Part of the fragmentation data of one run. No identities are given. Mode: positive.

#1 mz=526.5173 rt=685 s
{270.275, 887}
{271.278, 165}
{283.259, 784}
{284.262, 154}
{288.285, 47}
{506.527, 49}
{526.517, 999}

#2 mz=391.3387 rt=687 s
{114.084, 605}
{121.106, 172}
{133.078, 275}
{141.084, 161}
{149.017, 999}
{149.127, 248}
{151.089, 151}
{152.991, 172}
{156.133, 148}
{158.147, 420}
{161.125, 214}
{164.094, 243}
{177.105, 278}
{195.116, 510}
{199.107, 190}
{204.134, 177}
{207.026, 267}
{221.185, 166}
{226.065, 169}
{251.042, 291}
{252.042, 148}
{256.258, 222}
{261.219, 278}
{263.176, 148}
{263.235, 217}
{269.240, 217}
{285.180, 172}
{300.135, 209}
{302.243, 285}
{315.157, 219}
{326.299, 166}
{346.197, 285}
{348.278, 151}
{388.391, 693}
{389.207, 264}
{389.251, 278}

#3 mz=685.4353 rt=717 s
{318.236, 22}
{341.015, 13}
{439.200, 14}
{440.203, 17}
{495.265, 80}
{496.267, 188}
{497.272, 52}
{551.327, 77}
{552.331, 316}
{553.334, 103}
{554.337, 14}
{607.391, 30}
{608.395, 231}
{609.396, 113}
{610.401, 20}
{664.456, 77}
{665.457, 36}
{666.464, 10}
{685.435, 999}

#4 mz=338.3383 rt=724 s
{121.093, 750}
{135.110, 635}
{137.126, 381}
{142.116, 284}
{147.110, 334}
{152.099, 246}
{153.084, 253}
{153.122, 303}
{154.116, 253}
{155.100, 251}
{156.096, 294}
{159.109, 234}
{163.105, 244}
{165.122, 308}
{165.158, 232}
{169.115, 234}
{170.004, 350}
{173.126, 395}
{175.144, 391}
{179.173, 246}
{181.164, 270}
{206.109, 436}
{220.127, 999}
{256.258, 277}
{260.195, 294}
{261.216, 625}
{278.244, 729}
{279.229, 296}
{280.260, 587}
{281.261, 230}
{284.290, 289}
{295.112, 268}
{295.270, 719}
{296.328, 265}
{297.285, 538}
{335.116, 519}

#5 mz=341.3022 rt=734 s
{121.096, 181}
{125.090, 155}
{133.094, 187}
{135.111, 395}
{141.085, 168}
{142.116, 274}
{147.110, 228}
{149.126, 159}
{151.105, 143}
{153.121, 129}
{155.099, 240}
{161.126, 156}
{163.143, 171}
{165.121, 133}
{167.988, 131}
{169.116, 171}
{169.152, 153}
{177.122, 123}
{187.142, 136}
{193.152, 124}
{203.176, 178}
{243.207, 182}
{245.222, 217}
{246.222, 128}
{261.218, 186}
{279.228, 221}
{279.277, 121}
{280.261, 358}
{283.258, 803}
{284.290, 999}
{285.295, 191}
{296.329, 172}
{297.285, 259}
{298.306, 126}
{326.302, 163}
{339.126, 191}

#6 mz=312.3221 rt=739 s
{114.085, 33}
{121.095, 77}
{123.110, 31}
{125.090, 26}
{130.117, 27}
{133.094, 28}
{135.074, 24}
{135.110, 44}
{139.105, 24}
{142.116, 65}
{145.094, 44}
{149.125, 87}
{155.100, 28}
{163.141, 28}
{165.121, 36}
{167.137, 28}
{169.116, 66}
{172.164, 29}
{179.136, 29}
{186.181, 35}
{191.176, 26}
{193.153, 33}
{205.190, 38}
{219.206, 26}
{247.201, 121}
{248.204, 43}
{255.227, 74}
{256.259, 124}
{257.262, 33}
{263.077, 31}
{268.295, 139}
{269.297, 32}
{270.274, 65}
{275.198, 48}
{310.306, 64}
{312.323, 999}

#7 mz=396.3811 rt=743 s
{158.148, 999}
{159.151, 101}
{256.259, 311}
{257.263, 47}
{396.381, 297}

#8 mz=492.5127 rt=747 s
{225.217, 34}
{239.232, 39}
{242.243, 29}
{242.279, 34}
{254.280, 870}
{255.283, 193}
{256.259, 83}
{268.296, 325}
{269.299, 47}
{283.173, 29}
{492.512, 999}

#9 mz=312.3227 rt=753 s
{130.152, 105}
{182.184, 31}
{200.195, 211}
{201.198, 35}
{256.259, 632}
{257.262, 99}
{312.322, 999}

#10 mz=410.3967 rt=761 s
{156.131, 104}
{172.164, 999}
{173.167, 120}
{174.144, 33}
{214.175, 45}
{256.260, 52}
{270.240, 73}
{410.397, 172}

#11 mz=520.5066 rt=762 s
{268.296, 55}
{282.276, 190}
{283.279, 32}
{284.290, 40}
{291.111, 239}
{292.114, 38}
{347.174, 999}
{348.178, 221}
{403.237, 224}
{404.241, 61}
{481.283, 57}

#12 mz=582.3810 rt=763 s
{122.090, 120}
{124.080, 999}
{125.084, 58}
{298.307, 102}
{311.291, 66}
{347.174, 232}
{348.178, 54}
{403.237, 72}
{579.350, 31}

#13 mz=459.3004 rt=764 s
{142.116, 37}
{235.047, 413}
{236.050, 42}
{291.111, 998}
{292.114, 171}
{347.174, 999}
{348.177, 209}
{457.276, 41}
{457.314, 56}
{457.349, 319}

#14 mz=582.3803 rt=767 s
{122.091, 169}
{124.080, 999}
{125.084, 53}
{133.080, 108}
{177.106, 100}
{282.277, 34}
{283.173, 36}
{298.306, 351}
{299.310, 61}
{311.291, 290}
{312.295, 58}
{326.302, 59}
{327.196, 51}
{347.174, 224}
{348.177, 64}
{371.228, 49}
{403.238, 55}
{474.312, 174}
{475.316, 35}
{530.378, 62}
{578.567, 44}
{579.349, 137}
{579.557, 34}
{580.354, 57}
{580.585, 53}

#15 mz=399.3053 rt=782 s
{124.080, 13}
{133.081, 14}
{142.115, 16}
{156.132, 12}
{158.148, 97}
{161.128, 10}
{170.005, 15}
{172.128, 10}
{175.116, 16}
{177.106, 18}
{195.115, 50}
{196.121, 15}
{239.143, 16}
{256.258, 23}
{286.196, 18}
{292.224, 18}
{293.209, 16}
{294.237, 12}
{311.292, 12}
{313.930, 10}
{315.937, 14}
{327.198, 30}
{336.179, 11}
{353.676, 12}
{379.312, 14}
{396.235, 18}
{396.320, 13}
{396.380, 270}
{396.418, 144}
{397.184, 21}
{397.254, 20}
{397.289, 44}
{397.327, 45}
{397.384, 94}
{397.419, 38}
{399.305, 999}

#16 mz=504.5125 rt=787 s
{239.232, 69}
{256.259, 85}
{266.280, 203}
{267.284, 38}
{268.296, 999}
{269.299, 176}
{504.512, 57}

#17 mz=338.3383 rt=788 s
{128.103, 500}
{130.071, 306}
{133.095, 334}
{137.090, 254}
{149.125, 362}
{153.083, 250}
{155.078, 278}
{155.099, 342}
{163.140, 447}
{165.158, 250}
{169.084, 395}
{169.115, 354}
{170.149, 274}
{171.111, 359}
{172.127, 266}
{177.157, 334}
{179.102, 286}
{189.156, 471}
{195.105, 238}
{210.217, 278}
{229.120, 254}
{231.207, 350}
{233.221, 334}
{243.210, 302}
{244.214, 242}
{256.257, 568}
{261.216, 612}
{271.163, 262}
{279.227, 399}
{280.257, 999}
{284.289, 620}
{296.289, 238}
{296.326, 801}
{297.285, 540}
{335.121, 306}
{336.246, 580}

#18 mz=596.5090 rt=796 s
{133.079, 380}
{136.105, 67}
{142.115, 93}
{175.091, 53}
{177.106, 190}
{221.134, 71}
{239.141, 57}
{245.218, 52}
{268.295, 114}
{269.302, 49}
{279.229, 61}
{283.171, 90}
{296.254, 78}
{297.258, 53}
{310.306, 97}
{311.289, 161}
{312.288, 114}
{318.236, 97}
{327.200, 76}
{415.250, 77}
{473.343, 70}
{505.508, 77}
{506.528, 999}
{507.532, 209}
{508.537, 69}
{517.370, 371}
{518.373, 129}
{581.477, 49}
{592.532, 49}
{592.577, 114}
{593.368, 59}
{593.405, 51}
{593.478, 81}
{593.570, 60}
{594.560, 105}
{594.597, 142}

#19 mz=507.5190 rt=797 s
{266.280, 129}
{268.296, 131}
{504.513, 999}
{505.516, 452}

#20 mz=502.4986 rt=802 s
{239.232, 76}
{256.259, 93}
{264.264, 49}
{266.280, 283}
{267.284, 47}
{268.296, 999}
{269.299, 94}

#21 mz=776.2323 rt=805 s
{207.028, 53}
{221.080, 30}
{223.058, 242}
{224.060, 50}
{225.056, 32}
{266.996, 136}
{267.996, 44}
{281.048, 334}
{282.048, 94}
{283.045, 89}
{285.006, 33}
{297.079, 100}
{298.077, 34}
{299.058, 63}
{341.016, 361}
{342.016, 114}
{343.013, 77}
{355.067, 999}
{356.068, 363}
{357.064, 180}
{359.025, 92}
{371.098, 231}
{372.099, 65}
{373.098, 60}
{415.036, 48}
{429.087, 159}
{430.087, 94}
{431.085, 48}
{445.120, 32}
{649.444, 45}

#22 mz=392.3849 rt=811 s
{117.951, 194}
{119.949, 172}
{124.081, 120}
{125.099, 137}
{130.152, 278}
{133.080, 189}
{140.034, 130}
{142.972, 111}
{149.016, 259}
{155.042, 162}
{158.062, 114}
{158.147, 866}
{158.165, 111}
{164.978, 189}
{166.978, 118}
{183.166, 179}
{195.116, 492}
{198.179, 135}
{203.015, 139}
{212.196, 168}
{219.203, 111}
{223.087, 118}
{235.057, 122}
{240.226, 149}
{247.146, 122}
{251.173, 118}
{279.199, 133}
{281.100, 126}
{292.219, 122}
{296.289, 196}
{311.937, 231}
{337.296, 147}
{346.245, 118}
{389.210, 202}
{389.251, 906}
{392.387, 999}

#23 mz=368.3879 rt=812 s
{131.078, 99}
{133.080, 113}
{135.074, 129}
{142.117, 174}
{159.016, 99}
{172.984, 96}
{173.006, 96}
{173.112, 85}
{176.138, 198}
{177.119, 201}
{180.092, 145}
{185.018, 97}
{188.986, 90}
{190.081, 188}
{201.858, 90}
{208.888, 107}
{212.000, 85}
{212.139, 93}
{213.039, 114}
{244.152, 411}
{256.259, 497}
{256.294, 190}
{257.264, 178}
{257.297, 87}
{259.196, 88}
{276.157, 94}
{280.151, 114}
{283.261, 129}
{284.293, 523}
{320.253, 508}
{324.325, 146}
{325.325, 109}
{365.195, 142}
{365.235, 120}
{366.369, 180}
{368.388, 999}

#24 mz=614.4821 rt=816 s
{177.106, 72}
{221.079, 115}
{221.134, 43}
{265.160, 61}
{266.164, 35}
{281.047, 76}
{309.188, 49}
{318.236, 442}
{319.241, 83}
{327.196, 48}
{335.254, 34}
{355.067, 420}
{356.067, 383}
{357.063, 243}
{358.067, 45}
{359.062, 43}
{371.225, 71}
{415.251, 999}
{416.256, 215}
{506.530, 36}
{573.397, 39}
{579.122, 36}
{597.454, 97}
{610.183, 110}
{610.571, 44}
{611.184, 239}
{611.452, 41}
{611.490, 44}
{611.518, 76}
{611.579, 77}
{611.623, 36}
{612.180, 240}
{612.471, 112}
{612.504, 101}
{612.584, 44}
{614.483, 954}

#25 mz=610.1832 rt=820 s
{147.059, 89}
{177.106, 44}
{207.027, 38}
{221.079, 402}
{222.080, 109}
{223.076, 58}
{239.091, 60}
{266.995, 250}
{267.995, 44}
{268.993, 48}
{281.047, 331}
{282.048, 65}
{283.046, 43}
{285.006, 84}
{299.059, 64}
{318.236, 80}
{326.962, 60}
{355.067, 999}
{356.068, 315}
{357.066, 197}
{358.065, 56}
{400.983, 139}
{401.981, 50}
{402.978, 33}
{415.036, 114}
{416.036, 61}
{417.032, 34}
{418.993, 36}
{606.425, 51}

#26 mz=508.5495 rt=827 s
{239.232, 59}
{256.259, 88}
{266.280, 102}
{267.284, 44}
{268.296, 999}
{269.299, 196}
{506.528, 902}
{508.542, 297}

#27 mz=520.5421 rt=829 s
{177.108, 30}
{220.125, 32}
{266.280, 64}
{268.296, 249}
{269.299, 38}
{282.275, 999}
{282.311, 286}
{283.278, 233}
{283.314, 55}
{284.288, 57}
{347.173, 47}
{394.400, 50}
{517.371, 632}
{517.442, 51}
{518.372, 332}
{520.544, 529}

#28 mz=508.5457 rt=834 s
{239.232, 68}
{256.259, 91}
{266.280, 112}
{267.284, 51}
{268.296, 999}
{269.299, 210}
{506.528, 914}
{508.543, 564}

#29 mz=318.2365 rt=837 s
{121.082, 217}
{122.090, 276}
{132.094, 291}
{136.104, 495}
{142.117, 355}
{149.124, 269}
{155.139, 140}
{158.148, 233}
{158.989, 181}
{161.096, 156}
{161.128, 147}
{187.022, 176}
{199.126, 192}
{203.135, 339}
{208.037, 201}
{210.123, 312}
{211.121, 185}
{213.104, 217}
{217.028, 244}
{219.169, 999}
{226.210, 445}
{255.229, 280}
{256.230, 237}
{268.327, 233}
{271.184, 165}
{276.060, 199}
{280.997, 147}
{292.074, 160}
{302.067, 506}
{305.177, 418}
{314.331, 167}
{315.177, 748}
{315.208, 335}
{316.201, 156}
{316.299, 199}
{318.240, 649}

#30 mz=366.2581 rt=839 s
{176.137, 591}
{177.140, 103}
{187.024, 121}
{188.006, 180}
{189.023, 69}
{190.007, 103}
{190.081, 214}
{191.083, 71}
{194.108, 155}
{205.034, 197}
{206.110, 87}
{207.032, 133}
{215.030, 679}
{217.029, 228}
{222.108, 123}
{224.122, 73}
{232.089, 90}
{236.119, 82}
{243.086, 371}
{244.152, 588}
{245.155, 116}
{256.260, 140}
{256.295, 147}
{257.049, 76}
{261.096, 96}
{279.157, 92}
{280.150, 105}
{312.110, 174}
{314.109, 86}
{318.237, 263}
{320.253, 999}
{321.257, 142}
{324.324, 271}
{325.325, 87}
{363.164, 74}
{364.242, 147}

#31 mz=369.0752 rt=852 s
{123.085, 102}
{137.101, 999}
{138.104, 102}
{153.095, 126}
{233.170, 33}
{244.152, 30}
{283.259, 47}
{320.252, 41}
{324.322, 118}

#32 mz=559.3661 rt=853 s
{117.086, 100}
{133.079, 60}
{137.101, 999}
{138.106, 62}
{154.116, 57}
{177.107, 182}
{220.125, 63}
{233.171, 765}
{234.172, 203}
{239.231, 48}
{247.237, 79}
{261.219, 57}
{266.050, 51}
{266.280, 99}
{269.148, 58}
{272.072, 72}
{277.247, 56}
{282.273, 81}
{283.256, 60}
{283.283, 62}
{305.207, 54}
{318.241, 61}
{324.357, 180}
{336.183, 72}
{339.199, 50}
{371.227, 60}
{372.156, 51}
{396.383, 53}
{411.711, 49}
{540.482, 57}
{541.136, 49}
{546.919, 50}
{555.559, 56}
{556.469, 53}
{557.471, 138}
{559.363, 58}

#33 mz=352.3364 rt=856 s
{123.085, 90}
{137.101, 999}
{162.872, 80}
{164.866, 417}
{165.868, 112}
{166.881, 119}
{168.862, 174}
{182.878, 108}
{188.015, 102}
{194.108, 99}
{199.867, 102}
{200.852, 168}
{200.885, 89}
{202.867, 111}
{203.860, 108}
{204.864, 74}
{210.872, 162}
{211.873, 74}
{212.868, 86}
{220.858, 72}
{226.872, 73}
{236.120, 72}
{248.120, 69}
{248.830, 73}
{251.142, 73}
{252.122, 79}
{252.870, 105}
{254.864, 801}
{255.865, 250}
{256.867, 75}
{258.858, 154}
{272.874, 252}
{276.154, 92}
{281.063, 87}
{308.893, 75}
{349.179, 165}

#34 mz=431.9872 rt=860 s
{137.102, 35}
{233.171, 999}
{234.175, 122}
{269.149, 202}
{271.143, 62}
{272.149, 34}
{321.889, 38}
{392.814, 37}
{415.251, 118}
{429.314, 45}
{429.992, 742}
{430.205, 31}
{431.989, 851}

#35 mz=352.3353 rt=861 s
{113.957, 333}
{131.923, 256}
{137.100, 999}
{138.105, 242}
{145.075, 219}
{146.978, 232}
{172.855, 646}
{176.019, 330}
{177.879, 246}
{179.970, 246}
{181.802, 272}
{185.887, 437}
{187.886, 205}
{195.976, 252}
{199.868, 212}
{201.860, 289}
{203.859, 326}
{205.855, 424}
{212.864, 410}
{214.857, 205}
{215.141, 235}
{218.864, 333}
{221.850, 555}
{225.877, 225}
{225.931, 229}
{231.866, 235}
{240.107, 212}
{246.858, 293}
{249.178, 256}
{254.863, 394}
{258.857, 279}
{265.847, 225}
{272.877, 225}
{273.792, 320}
{288.029, 205}
{334.163, 212}

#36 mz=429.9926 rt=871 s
{137.101, 999}
{138.106, 49}
{172.854, 41}
{173.077, 43}
{233.171, 592}
{234.173, 105}

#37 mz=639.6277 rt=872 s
{119.027, 654}
{133.043, 336}
{137.103, 249}
{157.134, 345}
{171.151, 305}
{181.014, 327}
{189.160, 393}
{195.953, 327}
{235.906, 366}
{255.247, 314}
{267.031, 410}
{291.077, 236}
{291.126, 236}
{311.310, 999}
{312.311, 349}
{313.309, 375}
{313.857, 297}
{329.318, 380}
{330.326, 624}
{331.313, 275}
{347.809, 288}
{349.773, 249}
{352.695, 257}
{420.730, 249}
{425.899, 249}
{436.919, 275}
{443.245, 310}
{447.787, 266}
{464.953, 262}
{507.320, 432}
{508.318, 262}
{528.624, 244}
{605.424, 519}
{606.433, 345}
{607.426, 257}
{639.627, 331}

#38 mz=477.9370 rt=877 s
{137.101, 526}
{157.064, 43}
{164.915, 51}
{172.859, 84}
{185.990, 51}
{197.800, 47}
{217.032, 62}
{219.027, 251}
{220.031, 46}
{233.171, 999}
{246.161, 46}
{248.028, 53}
{255.051, 46}
{262.854, 104}
{281.011, 43}
{281.113, 43}
{289.914, 51}
{291.110, 51}
{297.770, 75}
{298.731, 45}
{318.790, 74}
{321.915, 47}
{324.753, 53}
{324.856, 45}
{336.296, 50}
{341.756, 50}
{351.733, 49}
{368.749, 64}
{371.789, 94}
{375.817, 55}
{383.042, 56}
{387.213, 44}
{392.678, 45}
{397.022, 76}
{403.231, 55}
{462.699, 44}

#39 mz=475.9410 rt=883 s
{137.100, 912}
{138.105, 84}
{175.980, 106}
{191.007, 103}
{202.939, 117}
{217.029, 174}
{219.026, 400}
{221.866, 106}
{233.171, 999}
{234.174, 233}
{246.854, 101}
{248.860, 103}
{258.859, 120}
{264.164, 81}
{265.885, 86}
{266.072, 86}
{269.149, 211}
{280.861, 100}
{281.050, 87}
{285.794, 87}
{292.948, 97}
{296.730, 86}
{298.759, 89}
{309.772, 106}
{309.847, 87}
{324.157, 89}
{345.832, 82}
{347.178, 108}
{355.027, 90}
{377.764, 90}
{378.731, 82}
{386.821, 101}
{395.022, 119}
{403.709, 116}
{414.754, 82}
{423.117, 89}

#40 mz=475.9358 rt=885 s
{132.966, 83}
{137.100, 738}
{138.105, 155}
{155.981, 102}
{171.955, 83}
{172.857, 137}
{173.078, 134}
{191.833, 80}
{196.164, 95}
{213.015, 75}
{217.031, 286}
{227.056, 89}
{233.171, 999}
{234.172, 150}
{236.885, 78}
{242.126, 79}
{245.854, 83}
{247.124, 78}
{257.828, 88}
{262.855, 142}
{269.145, 75}
{287.962, 86}
{290.719, 89}
{297.819, 80}
{309.848, 76}
{312.801, 76}
{318.790, 115}
{331.136, 88}
{333.720, 80}
{336.001, 80}
{347.173, 135}
{355.060, 112}
{359.725, 99}
{369.700, 76}
{393.112, 78}
{407.930, 98}

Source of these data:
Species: Aspergillus niger
MS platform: impact II
Study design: Aspergillus niger ATCC 1015 was grown in three different media (YPD, AF6 and EG:JM) to compare its metabolite profiles.
Medium: AF6
Strain: ATCC 1015
Study: Aspergillus niger ATCC 1015 in different media
Keywords: Aspergillus niger ATCC 1015, Aspergillus
MassIVE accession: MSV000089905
